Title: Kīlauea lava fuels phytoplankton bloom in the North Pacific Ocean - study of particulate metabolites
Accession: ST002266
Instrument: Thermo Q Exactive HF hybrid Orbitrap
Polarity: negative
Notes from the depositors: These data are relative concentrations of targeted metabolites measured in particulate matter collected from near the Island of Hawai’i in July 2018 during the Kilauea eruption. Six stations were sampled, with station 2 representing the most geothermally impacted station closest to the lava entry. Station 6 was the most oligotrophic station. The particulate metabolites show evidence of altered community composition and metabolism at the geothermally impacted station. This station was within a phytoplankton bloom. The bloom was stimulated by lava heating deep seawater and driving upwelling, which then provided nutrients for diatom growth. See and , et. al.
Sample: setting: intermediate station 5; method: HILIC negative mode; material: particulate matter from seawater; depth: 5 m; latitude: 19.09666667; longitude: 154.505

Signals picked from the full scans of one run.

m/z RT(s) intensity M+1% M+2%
157.050 359 5.6e4 - -
194.940 360 1.4e5 - -
227.712 362 1.4e5 - -
212.873 362 6.6e4 - -
76.990 362 5.5e4 - -
251.079 363 1.5e5 - -
286.912 363 1.4e5 - -
61.008 363 9.6e4 - -
64.000 363 7.8e4 - -
118.926 364 7.1e4 - -
134.894 364 6.6e4 - -
61.027 366 1.8e5 - -
148.112 368 6.7e4 - -
311.169 369 1.2e5 - -
222.970 369 6.1e4 - -
137.027 370 1.0e5 - -
206.163 370 7.5e4 - -
215.092 370 7.5e4 - -
211.281 371 7.4e4 - -
325.185 372 8.7e4 - -
118.926 372 6.2e4 - -
105.935 372 6.1e4 - -
306.069 373 1.9e5 - -
137.940 373 1.1e5 - -
61.008 373 8.8e4 - -
233.154 373 6.9e4 - -
260.129 374 8.8e4 - -
381.203 374 7.6e4 - -
83.024 374 3.2e5 - -
346.924 374 1.9e5 - -
109.040 374 1.6e5 - -
76.990 376 7.2e4 - -
60.976 377 1.3e5 - -
124.990 377 1.1e5 - -
233.924 377 8.4e4 - -
117.091 378 8.3e4 - -
128.034 379 4.8e4 - -
60.957 381 1.5e5 - -
136.936 381 7.4e4 - -
61.027 382 2.1e5 - -
61.036 383 1.4e5 - -
61.016 383 1.3e5 - -
192.911 383 1.1e5 - -
281.249 383 7.9e4 - -
125.899 386 7.1e4 - -
85.028 387 2.3e5 - -
97.999 387 6.3e4 - -
135.030 389 2.0e5 - -
118.926 389 8.2e4 - -
227.713 389 1.2e5 - -
112.998 389 7.3e4 - -
268.946 390 2.7e5 - -
60.979 390 8.6e4 - -
87.008 390 7.4e4 - -
424.901 390 5.1e4 - -
98.024 391 9.7e4 - -
254.882 391 6.2e4 - -
60.967 392 1.4e5 - -
60.976 392 8.5e4 - -
60.869 393 3.0e5 - -
61.036 394 1.3e5 - -
206.163 394 7.4e4 - -
61.017 395 1.2e5 - -
325.185 395 9.1e4 - -
75.993 395 8.6e4 - -
129.091 396 8.0e4 - -
60.869 397 3.0e5 - -
60.979 397 1.1e5 - -
227.709 397 1.1e5 - -
134.894 397 8.4e4 - -
311.169 397 6.8e4 - -
250.145 397 6.2e4 - -
338.910 398 6.5e4 - -
107.035 399 9.9e4 - -
115.039 399 7.5e4 - -
196.903 399 6.6e4 - -
233.924 401 6.9e4 - -
136.936 401 6.7e4 - -
280.265 402 8.1e4 - -
226.108 402 7.9e4 - -
238.109 404 7.9e4 - -
112.998 404 5.6e4 - -
117.055 406 4.9e4 - -
107.035 407 3.4e5 - -
109.040 407 2.0e5 - -
61.027 407 1.9e5 - -
61.009 407 1.2e5 - -
227.711 408 1.2e5 - -
61.010 408 9.3e4 - -
60.869 409 3.4e5 - -
212.872 409 6.6e4 - -
60.974 410 9.7e4 - -
152.001 410 8.3e4 - -
156.996 410 8.0e4 - -
250.145 410 7.0e4 - -
61.011 411 1.2e5 - -
60.976 411 8.2e4 - -
281.249 411 5.7e4 - -
283.130 413 1.6e5 - -
428.837 413 6.7e4 - -
117.055 415 5.9e4 - -
338.909 416 7.3e4 - -
239.113 416 6.3e4 - -
61.027 417 1.9e5 - -
148.112 417 7.7e4 - -
136.936 417 6.5e4 - -
426.839 417 5.8e4 - -
61.003 418 1.5e5 - -
60.967 418 1.2e5 - -
60.979 418 1.1e5 - -
169.017 418 7.0e4 - -
109.040 419 2.3e5 - -
152.034 419 7.0e4 - -
61.011 420 8.1e4 - -
224.045 420 6.2e4 - -
313.931 421 8.3e4 - -
96.969 422 8.7e4 - -
130.086 423 2.4e5 - -
61.037 423 7.9e4 - -
87.008 423 6.8e4 - -
212.873 423 6.3e4 - -
132.867 423 5.4e4 - -
286.912 424 1.2e5 - -
72.992 424 1.1e5 - -
206.163 424 5.4e4 - -
233.924 425 9.3e4 - -
226.108 425 5.5e4 - -
155.946 425 2.2e5 - -
227.708 425 1.2e5 - -
192.911 425 8.4e4 - -
126.904 425 6.5e4 - -
240.871 425 5.4e4 - -
377.143 426 1.0e5 - -
61.016 426 8.9e4 - -
134.894 426 5.5e4 - -
98.024 427 9.3e4 - -
156.996 427 7.7e4 - -
61.008 428 1.3e5 - -
99.925 428 1.2e5 - -
325.185 428 8.8e4 - -
428.838 428 6.6e4 - -
242.103 428 6.3e4 - -
211.062 428 5.1e4 - -
95.024 428 4.8e4 - -
188.092 430 8.0e4 - -
211.281 430 8.0e4 - -
292.892 431 2.6e5 - -
164.035 431 1.8e5 - -
256.086 431 1.4e5 - -
117.040 431 6.7e4 - -
61.010 432 8.0e4 - -
112.998 432 7.3e4 - -
196.903 433 6.6e4 - -
215.128 434 1.5e5 - -
180.052 435 1.4e5 - -
161.045 435 1.3e5 - -
136.936 435 1.0e5 - -
311.169 435 1.0e5 - -
102.988 435 7.6e4 - -
95.975 435 7.6e4 - -
116.949 435 6.4e4 - -
60.974 436 1.1e5 - -
338.910 436 6.8e4 - -
174.954 437 2.3e5 - -
107.035 437 1.7e5 - -
101.023 437 7.0e4 - -
229.144 438 1.3e5 - -
227.709 438 1.2e5 - -
138.030 438 1.1e5 - -
115.039 439 8.0e4 - -
214.081 440 2.3e5 - -
109.040 441 2.2e5 - -
131.083 444 2.8e5 - -
135.029 444 1.1e5 - -
212.872 444 6.2e4 - -
79.956 445 3.2e5 - -
61.017 445 2.1e5 - -
115.075 445 2.0e5 - -
60.947 445 1.9e5 - -
137.027 445 1.2e5 - -
106.980 445 1.1e5 - -
265.148 445 9.6e4 - -
128.993 446 1.7e5 - -
60.973 447 1.7e5 - -
250.145 447 7.5e4 - -
108.986 448 1.1e5 - -
302.001 448 2.4e5 - -
78.966 448 2.0e5 - -
178.072 448 1.7e5 - -
60.967 448 1.4e5 - -
61.010 448 1.3e5 - -
72.992 448 1.0e5 - -
300.964 448 7.3e4 - -
325.028 449 1.2e5 - -
96.984 450 1.5e5 - -
129.091 450 8.1e4 - -
61.009 452 1.3e5 - -
162.041 453 3.2e5 - -
140.071 453 1.5e5 - -
127.896 453 7.7e4 - -
